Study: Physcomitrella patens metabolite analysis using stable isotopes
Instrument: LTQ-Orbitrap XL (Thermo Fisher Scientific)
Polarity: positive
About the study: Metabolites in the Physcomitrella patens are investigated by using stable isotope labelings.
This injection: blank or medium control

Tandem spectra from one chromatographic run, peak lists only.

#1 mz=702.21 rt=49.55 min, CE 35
- 429.07 100
- 444.95 76
- 666.52 59
- 370.93 49
- 355.16 30
- 341.07 16
- 281.21 16
- 267.17 14
- 297.00 11
- 518.73 10
- 223.11 10
- 684.29 8
- 685.14 7
- 665.10 7
- 683.63 7
- 650.19 7
- 207.20 7
- 314.46 6
- 249.03 5

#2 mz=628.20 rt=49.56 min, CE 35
- 371.97 100
- 370.97 62
- 446.05 55
- 593.24 48
- 611.37 38
- 356.17 37
- 593.89 37
- 355.06 36
- 610.68 32
- 223.09 29
- 444.96 24
- 207.14 23
- 224.04 18
- 267.13 17
- 564.89 17
- 565.70 15
- 430.17 15
- 208.09 11
- 268.21 10
- 529.16 9
- 389.69 9
- 296.98 9
- 415.35 8
- 341.13 7
- 307.47 6
- 501.18 6
- 315.35 6
- 592.42 5

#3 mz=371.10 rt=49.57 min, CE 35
- 355.06 100

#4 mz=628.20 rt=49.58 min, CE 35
- 370.95 100
- 444.90 40
- 223.08 36
- 592.73 33
- 355.17 26
- 207.14 20
- 609.50 7
- 240.57 7
- 591.95 6
- 610.36 5
- 191.04 5
- 388.70 5
- 267.06 3

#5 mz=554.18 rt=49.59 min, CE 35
- 370.97 100
- 536.37 55
- 535.56 20
- 518.56 16
- 519.20 15
- 508.86 9
- 354.98 8
- 490.37 5
- 491.39 5
- 297.05 4
- 480.41 4
- 473.35 4
- 509.51 3

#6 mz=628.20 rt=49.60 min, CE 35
- 372.06 100
- 370.94 98
- 610.71 82
- 593.61 64
- 445.91 53
- 223.11 52
- 356.23 50
- 355.16 44
- 224.05 26
- 565.08 22
- 583.01 18
- 415.55 15
- 611.56 15
- 207.07 15
- 566.29 14
- 267.01 13
- 444.93 12
- 547.50 12
- 388.78 9
- 240.58 9
- 191.08 8
- 430.02 8
- 592.45 8
- 208.17 7
- 389.81 7
- 241.45 7
- 578.74 6
- 297.00 6

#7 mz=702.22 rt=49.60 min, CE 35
- 428.97 100
- 444.96 87
- 666.69 54
- 370.98 47
- 355.18 32
- 341.12 26
- 281.21 16
- 683.44 13
- 665.74 12
- 267.04 12
- 223.14 11
- 296.92 10
- 684.34 10
- 207.11 9
- 685.21 6
- 518.88 6
- 265.22 5
- 650.53 5
- 462.45 4
- 325.17 4
- 664.76 3
- 298.64 3

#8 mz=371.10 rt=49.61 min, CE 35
- 355.08 100

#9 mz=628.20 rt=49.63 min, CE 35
- 370.92 100
- 223.09 38
- 444.92 36
- 592.62 35
- 355.21 27
- 207.15 19
- 610.03 7
- 191.02 6
- 591.87 5
- 388.75 5
- 608.58 4
- 444.31 4
- 297.00 4
- 609.30 4
- 240.10 4
- 267.14 3
- 240.78 3

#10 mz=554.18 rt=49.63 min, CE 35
- 371.04 100
- 536.04 44
- 518.83 31
- 535.12 25
- 536.76 13
- 508.97 13
- 325.47 8
- 491.34 8
- 517.60 6
- 355.04 6
- 465.16 4
- 407.35 3
- 441.44 3

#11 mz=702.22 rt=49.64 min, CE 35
- 429.01 100
- 444.99 84
- 666.48 79
- 371.05 58
- 355.16 41
- 341.12 25
- 281.15 25
- 684.41 17
- 267.11 15
- 297.01 15
- 222.96 13
- 683.62 10
- 207.12 8
- 444.36 8
- 518.87 8
- 682.71 7
- 665.61 6
- 685.40 5
- 314.34 5
- 650.54 4
- 251.04 4
- 656.05 4
- 502.70 3
- 249.07 3

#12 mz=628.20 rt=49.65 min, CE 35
- 372.06 100
- 371.02 81
- 593.52 60
- 610.79 47
- 356.13 46
- 446.02 41
- 223.15 36
- 355.12 31
- 611.59 23
- 224.15 20
- 444.90 17
- 207.08 16
- 547.36 15
- 565.05 14
- 208.12 14
- 609.79 12
- 583.87 11
- 565.65 10
- 268.11 9
- 583.03 8
- 267.05 8
- 429.88 8
- 285.93 8
- 322.71 7
- 297.54 7
- 529.29 6
- 428.93 6
- 370.24 6

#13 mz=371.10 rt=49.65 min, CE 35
- 355.05 100

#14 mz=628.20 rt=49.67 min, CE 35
- 370.98 100
- 223.14 35
- 592.65 33
- 444.88 33
- 355.05 25
- 207.18 18
- 610.28 6
- 609.31 6
- 191.11 4
- 297.08 4
- 240.83 3

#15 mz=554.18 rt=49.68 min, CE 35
- 371.07 100
- 536.35 98
- 535.13 36
- 518.91 32
- 491.27 20
- 355.09 15
- 509.32 12
- 473.21 10
- 507.94 10
- 407.44 8
- 442.28 7
- 327.37 6
- 505.76 6
- 472.29 6
- 517.56 6
- 283.24 6
- 503.06 5
- 381.27 5
- 309.42 5
- 425.27 4
- 490.25 4
- 412.94 4
- 463.35 4
- 267.43 4
- 314.53 4
- 455.14 4
- 422.21 4
- 423.24 4

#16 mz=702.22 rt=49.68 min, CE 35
- 429.01 100
- 444.89 94
- 666.61 72
- 371.05 43
- 355.16 33
- 281.16 21
- 341.16 18
- 683.71 14
- 223.13 14
- 267.07 12
- 685.32 9
- 207.09 8
- 297.04 7
- 314.58 7
- 665.67 7
- 518.72 5
- 656.26 5
- 650.47 4
- 684.49 4
- 639.00 4
- 249.10 3
- 251.11 3
- 702.58 3

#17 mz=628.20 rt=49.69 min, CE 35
- 372.01 100
- 593.65 76
- 370.97 74
- 611.23 67
- 446.01 63
- 444.86 47
- 356.07 41
- 223.11 40
- 355.09 35
- 610.38 31
- 565.07 29
- 224.08 27
- 592.82 22
- 241.12 16
- 208.22 15
- 207.16 15
- 547.21 14
- 582.98 14
- 609.11 10
- 268.11 10
- 531.55 9
- 383.47 8
- 415.40 8
- 519.19 7
- 266.99 7
- 297.19 7
- 565.71 7
- 591.19 6

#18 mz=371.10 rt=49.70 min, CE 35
- 355.11 100

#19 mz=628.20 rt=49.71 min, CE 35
- 371.02 100
- 223.13 40
- 444.93 40
- 592.79 36
- 355.11 29
- 207.12 19
- 610.24 7
- 592.08 7
- 240.70 6
- 191.11 5
- 609.29 5
- 388.78 4
- 267.12 3
- 297.02 3

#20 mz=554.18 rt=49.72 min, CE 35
- 370.96 100
- 536.32 55
- 535.28 40
- 518.68 28
- 508.51 17
- 491.05 13
- 355.07 11
- 509.27 9
- 537.32 5
- 519.34 5
- 522.46 5
- 473.22 4
- 443.66 3
- 455.72 3
- 396.74 3
- 435.28 3
- 445.06 3

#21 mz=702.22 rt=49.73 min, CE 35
- 444.93 100
- 429.03 92
- 666.59 68
- 371.04 38
- 355.10 33
- 281.09 20
- 683.41 19
- 665.87 19
- 341.19 19
- 267.09 17
- 297.10 15
- 223.05 10
- 684.37 10
- 207.16 9
- 685.36 8
- 650.68 6
- 650.02 4
- 518.69 4
- 250.97 4
- 503.08 3
- 325.22 3
- 638.66 3

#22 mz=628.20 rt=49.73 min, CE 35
- 372.04 100
- 370.96 59
- 593.90 42
- 446.05 40
- 356.13 33
- 610.65 32
- 593.26 31
- 355.18 28
- 611.38 28
- 207.13 22
- 223.17 21
- 444.98 16
- 565.17 15
- 224.05 14
- 547.23 14
- 208.20 13
- 609.82 13
- 415.36 10
- 268.27 8
- 241.12 7
- 341.92 7
- 429.25 6
- 430.02 6
- 298.06 5
- 600.60 5
- 583.05 5
- 191.17 5
- 353.09 5

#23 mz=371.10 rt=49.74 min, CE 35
- 355.09 100

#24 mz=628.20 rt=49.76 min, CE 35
- 370.94 100
- 444.94 38
- 223.06 34
- 592.73 32
- 355.14 25
- 207.11 15
- 591.95 7
- 191.03 5
- 609.96 5
- 240.69 5
- 609.25 4
- 388.67 4
- 296.95 3
- 610.57 3

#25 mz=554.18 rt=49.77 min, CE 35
- 371.01 100
- 536.15 82
- 518.74 43
- 535.20 26
- 355.12 14
- 491.43 12
- 508.30 12
- 509.23 10
- 490.71 9
- 350.88 8
- 537.18 8
- 473.48 7
- 435.44 5
- 311.56 4
- 454.64 4
- 336.17 4
- 463.47 3
- 341.15 3
- 377.60 3

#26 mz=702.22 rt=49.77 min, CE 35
- 429.08 100
- 445.08 73
- 666.54 64
- 370.99 47
- 355.16 29
- 281.16 26
- 223.15 21
- 341.02 20
- 267.12 16
- 684.17 15
- 665.69 13
- 444.44 10
- 518.94 9
- 685.20 9
- 683.31 8
- 296.92 8
- 207.01 6
- 650.57 5
- 655.60 5
- 314.77 4
- 249.12 4
- 462.48 4

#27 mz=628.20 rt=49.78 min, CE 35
- 372.06 100
- 593.86 60
- 370.99 56
- 611.26 54
- 356.23 37
- 446.12 36
- 223.15 27
- 355.29 26
- 609.99 23
- 593.20 22
- 565.19 19
- 208.18 19
- 224.18 18
- 610.63 16
- 583.04 14
- 207.13 14
- 547.23 12
- 445.12 12
- 191.16 11
- 592.51 8
- 561.30 8
- 430.05 7
- 415.25 7
- 268.08 7
- 297.13 7
- 505.26 5
- 321.45 5
- 327.57 4

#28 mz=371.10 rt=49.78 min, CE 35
- 355.05 100

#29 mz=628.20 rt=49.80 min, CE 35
- 370.98 100
- 444.95 38
- 592.63 37
- 223.03 35
- 355.14 27
- 207.08 17
- 609.61 6
- 240.49 6
- 191.14 5
- 610.40 4
- 388.74 4
- 608.71 4
- 297.02 4
- 429.00 3

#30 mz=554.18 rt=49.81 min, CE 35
- 371.05 100
- 536.22 74
- 535.35 36
- 518.74 35
- 509.46 29
- 508.37 11
- 491.37 10
- 479.34 7
- 355.06 7
- 473.30 6
- 537.08 5
- 526.49 4
- 283.09 4
- 421.27 4
- 507.36 4
- 189.35 4
- 451.38 4
- 469.47 4
- 270.88 4
- 407.47 3
- 480.70 3
- 412.44 3
- 286.94 3
- 505.47 3
- 523.38 3
- 437.73 3
- 435.36 3
